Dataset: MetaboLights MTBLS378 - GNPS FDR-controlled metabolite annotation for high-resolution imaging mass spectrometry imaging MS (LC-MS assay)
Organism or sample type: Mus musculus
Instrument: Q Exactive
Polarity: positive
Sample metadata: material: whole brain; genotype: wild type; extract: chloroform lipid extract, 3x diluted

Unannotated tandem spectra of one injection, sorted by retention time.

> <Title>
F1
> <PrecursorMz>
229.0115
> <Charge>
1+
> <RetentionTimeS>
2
m/z (Th)     RA [%]
=========================
70.0938      5.6
70.9964      5.3
108.9638     6.1
229.0115     100.0
//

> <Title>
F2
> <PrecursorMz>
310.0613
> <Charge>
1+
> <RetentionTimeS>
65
m/z (Th)     RA [%]
=========================
50.7284      5.4
54.4618      5.5
70.7569      5.9
72.4282      13.9
72.4324      13.1
115.3346     6.0
265.0034     100.0
291.4034     7.2
296.8605     8.0
//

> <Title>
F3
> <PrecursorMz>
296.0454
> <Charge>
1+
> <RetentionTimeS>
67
m/z (Th)     RA [%]
=========================
104.1075     100.0
236.9928     79.5
251.1854     5.7
//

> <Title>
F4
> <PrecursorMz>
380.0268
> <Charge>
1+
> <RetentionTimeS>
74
m/z (Th)     RA [%]
=========================
184.0742     5.6
296.0660     100.0
//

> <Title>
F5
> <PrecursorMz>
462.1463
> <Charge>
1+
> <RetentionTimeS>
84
m/z (Th)     RA [%]
=========================
70.9734      26.4
70.9775      73.5
75.9607      6.3
179.9827     6.0
184.0743     9.7
331.2195     7.0
359.3405     6.5
429.0911     8.6
445.1208     100.0
462.1475     8.2
//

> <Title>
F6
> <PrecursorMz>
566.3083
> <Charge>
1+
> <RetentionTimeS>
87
m/z (Th)     RA [%]
=========================
74.9342      5.0
86.8759      6.1
184.0745     6.3
240.9750     6.0
313.8114     5.4
322.7441     6.8
462.2783     6.3
516.2256     6.7
566.3089     100.0
//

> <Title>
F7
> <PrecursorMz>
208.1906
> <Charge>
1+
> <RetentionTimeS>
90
m/z (Th)     RA [%]
=========================
53.0831      13.1
66.8901      12.2
149.0605     78.5
166.0865     100.0
//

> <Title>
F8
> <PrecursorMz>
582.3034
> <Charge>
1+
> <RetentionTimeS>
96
m/z (Th)     RA [%]
=========================
72.0471      10.9
72.0509      31.0
88.9594      6.3
153.9364     5.5
208.9397     6.3
425.8855     8.2
472.2902     8.6
582.3036     100.0
//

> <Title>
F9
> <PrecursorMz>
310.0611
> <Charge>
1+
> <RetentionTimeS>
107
m/z (Th)     RA [%]
=========================
103.8765     5.9
209.1461     6.4
210.9406     6.0
265.0038     100.0
//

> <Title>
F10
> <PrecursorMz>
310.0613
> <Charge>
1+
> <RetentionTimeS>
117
m/z (Th)     RA [%]
=========================
53.9358      5.4
60.0255      6.2
65.2272      5.5
71.8037      12.4
71.8087      12.7
77.4730      6.1
92.2161      5.9
95.2021      5.8
97.2436      5.6
130.2513     5.9
145.7419     6.1
237.6202     6.2
261.4616     6.7
265.0030     100.0
//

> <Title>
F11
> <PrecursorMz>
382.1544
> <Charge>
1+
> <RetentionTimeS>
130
m/z (Th)     RA [%]
=========================
55.9825      3.3
75.9869      4.3
88.8601      3.8
183.0545     4.2
221.1060     5.2
382.1550     100.0
//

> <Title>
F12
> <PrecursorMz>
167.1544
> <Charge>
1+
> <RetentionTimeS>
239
m/z (Th)     RA [%]
=========================
84.9604      100.0
102.9708     19.2
125.9868     6.0
143.9973     5.2
149.0234     4.0
167.1545     93.8
//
